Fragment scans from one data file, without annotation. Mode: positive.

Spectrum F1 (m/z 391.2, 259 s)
(220.0 100)
(95.7 60)
(299.1 58)
(51.1 57)
(200.5 53)
(222.1 52)
(237.1 50)
(126.9 49)
(247.8 49)
(279.6 47)
(104.5 47)
(116.2 46)

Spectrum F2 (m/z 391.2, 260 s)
(220.0 100)
(391.2 87)
(325.0 64)
(118.7 56)
(57.3 54)
(70.5 53)
(61.8 51)

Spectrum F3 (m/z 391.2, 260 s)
(220.0 100)
(79.7 54)
(57.2 46)

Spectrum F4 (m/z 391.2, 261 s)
(391.2 100)
(220.0 9)
(376.1 8)
(136.9 7)
(65.4 7)
(58.8 6)
(136.6 6)
(131.2 6)
(149.0 6)
(161.6 6)
(67.0 6)
(111.4 6)
(67.6 6)
(132.8 6)
(61.6 6)
(129.8 6)

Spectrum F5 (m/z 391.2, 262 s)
(391.2 100)
(220.0 70)
(175.0 39)
(335.1 37)
(73.4 36)
(80.9 34)
(219.7 34)
(208.9 34)
(107.0 34)
(52.2 31)
(57.8 28)
(51.6 27)

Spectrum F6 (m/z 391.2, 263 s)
(391.2 100)
(216.0 41)
(263.1 8)
(68.5 7)
(68.3 7)
(217.1 7)
(304.3 7)
(131.3 6)
(55.1 6)
(120.6 6)
(101.6 6)
(197.3 6)

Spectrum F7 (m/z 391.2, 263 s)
(220.0 100)
(89.3 69)
(203.2 69)
(268.2 69)
(85.3 67)
(106.8 65)
(62.5 63)
(152.9 63)
(71.8 60)
(98.3 60)

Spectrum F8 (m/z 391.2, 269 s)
(391.2 100)
(216.1 27)
(216.0 25)
(149.0 12)
(259.1 11)
(259.7 9)
(70.1 9)
(65.1 9)
(96.5 9)
(86.3 8)

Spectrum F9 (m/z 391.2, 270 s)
(215.9 100)
(215.9 71)
(163.7 29)
(374.6 26)
(96.8 25)
(130.8 25)
(91.5 25)
(99.9 22)

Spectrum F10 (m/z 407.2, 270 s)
(220.0 100)
(99.2 66)
(139.4 66)
(193.7 60)
(71.2 59)
(105.2 59)
(84.9 59)
(54.1 55)
(80.1 55)
(83.3 55)

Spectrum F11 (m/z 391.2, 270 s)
(391.2 100)
(220.0 12)
(149.0 11)
(150.6 9)
(75.9 9)
(172.8 9)
(302.8 9)
(60.7 9)
(55.0 8)
(85.7 8)
(81.7 8)
(51.3 8)

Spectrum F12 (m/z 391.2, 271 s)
(82.4 100)
(215.1 100)
(300.9 94)
(64.6 89)
(65.8 86)
(357.9 85)
(106.4 79)
(50.2 76)

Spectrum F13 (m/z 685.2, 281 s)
(357.0 100)
(220.0 38)
(79.3 26)
(432.6 25)
(57.8 23)
(156.2 22)
(173.1 22)
(432.9 22)
(144.3 22)
(74.2 21)

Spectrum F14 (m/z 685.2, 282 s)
(331.1 100)
(413.1 61)
(308.0 33)
(220.0 32)
(170.8 29)
(511.8 28)
(538.8 28)
(284.3 26)
(135.9 25)
(106.6 25)

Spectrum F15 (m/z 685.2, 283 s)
(331.1 100)
(304.3 7)
(331.1 6)
(151.0 4)
(497.6 4)
(65.8 4)
(225.7 4)
(409.1 4)
(166.2 3)
(198.3 3)

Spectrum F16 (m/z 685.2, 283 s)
(357.0 100)
(173.1 64)
(670.4 62)
(563.9 58)
(172.4 56)
(183.0 56)
(416.1 55)
(98.4 54)
(99.4 50)
(50.6 50)
(58.9 48)
(100.9 48)
(73.9 44)

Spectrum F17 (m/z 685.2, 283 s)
(78.8 100)
(220.0 88)
(111.5 75)
(259.9 74)
(184.8 73)
(64.0 71)
(80.6 70)
(113.8 67)

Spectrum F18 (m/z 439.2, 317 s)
(220.0 100)
(341.2 78)
(58.4 74)
(253.2 72)
(206.1 71)
(63.0 69)
(127.7 62)
(101.6 59)

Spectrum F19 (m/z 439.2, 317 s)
(411.2 100)
(439.2 32)
(385.1 26)
(141.5 25)
(220.0 25)
(289.8 24)
(191.9 23)
(69.4 23)
(331.9 22)
(110.9 22)
(109.1 22)
(73.0 21)
(357.9 21)
(85.7 21)
(115.3 21)
(67.1 20)
(78.9 19)
(59.1 19)
(80.8 19)

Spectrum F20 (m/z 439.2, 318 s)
(411.2 100)
(220.0 82)
(106.5 57)
(384.5 51)
(72.8 49)
(66.7 48)
(132.4 46)
(272.4 46)
(59.7 46)
(112.1 43)
(95.1 42)
(56.7 41)

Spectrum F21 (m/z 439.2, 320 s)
(220.0 100)
(411.2 67)
(206.4 60)
(58.7 59)
(112.0 58)
(246.4 57)
(60.4 56)
(267.8 54)
(292.0 53)
(257.3 53)
(62.4 53)
(215.6 52)

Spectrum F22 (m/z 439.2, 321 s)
(439.2 100)
(215.6 41)
(422.2 12)
(411.2 9)
(394.2 7)
(97.0 6)
(74.5 6)
(101.2 6)
(301.2 6)
(181.1 6)

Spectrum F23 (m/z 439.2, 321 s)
(220.0 100)
(159.4 54)
(73.0 51)
(51.7 48)
(93.2 47)
(57.0 46)
(97.4 45)
(99.3 45)
(81.6 43)

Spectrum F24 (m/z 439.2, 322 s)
(439.2 100)
(203.2 40)
(215.6 23)
(189.2 21)
(191.2 20)
(422.2 9)
(215.6 7)
(395.2 7)
(149.1 5)
(411.2 5)
(205.2 5)
(304.3 5)
(249.2 5)
(121.1 4)
(123.8 4)
(176.9 4)
(66.0 4)

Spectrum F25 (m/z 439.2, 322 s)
(203.2 100)
(189.2 70)
(95.1 34)
(109.1 30)
(121.1 30)
(191.2 29)
(119.1 28)
(161.1 27)
(135.1 24)
(147.1 23)
(329.9 21)
(107.1 20)
(149.1 18)
(433.1 17)
(63.9 16)
(223.4 16)

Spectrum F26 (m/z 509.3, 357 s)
(220.0 100)
(305.2 76)
(93.6 57)
(397.2 56)
(275.5 55)
(181.3 54)
(206.9 54)
(53.8 47)

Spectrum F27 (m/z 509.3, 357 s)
(509.3 100)
(215.1 8)
(215.2 5)
(56.6 2)
(225.3 1)
(298.2 1)
(105.5 1)
(102.2 1)
(102.4 1)
(106.5 1)
(137.4 1)
(103.5 1)
(115.9 1)

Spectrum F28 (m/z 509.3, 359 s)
(411.0 100)
(121.9 85)
(81.4 81)
(354.4 81)
(88.0 80)
(52.4 74)
(60.6 69)

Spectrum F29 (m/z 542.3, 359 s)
(104.1 100)
(483.2 55)
(147.0 49)
(86.1 27)
(337.3 18)
(215.2 4)
(81.1 3)
(95.1 3)
(71.1 3)
(60.1 3)
(439.2 2)

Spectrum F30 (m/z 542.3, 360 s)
(104.1 100)
(86.1 56)
(67.1 23)
(71.1 22)
(81.1 20)
(60.1 19)
(95.1 6)
(55.1 6)
(56.0 5)
(79.1 4)
(353.7 4)
(362.5 4)
(377.6 4)
(447.0 4)
(85.6 4)
(262.0 4)
(180.8 4)
(129.2 3)
(59.3 3)
(161.7 3)
(91.1 3)
(91.1 3)
(80.8 3)
(158.0 3)
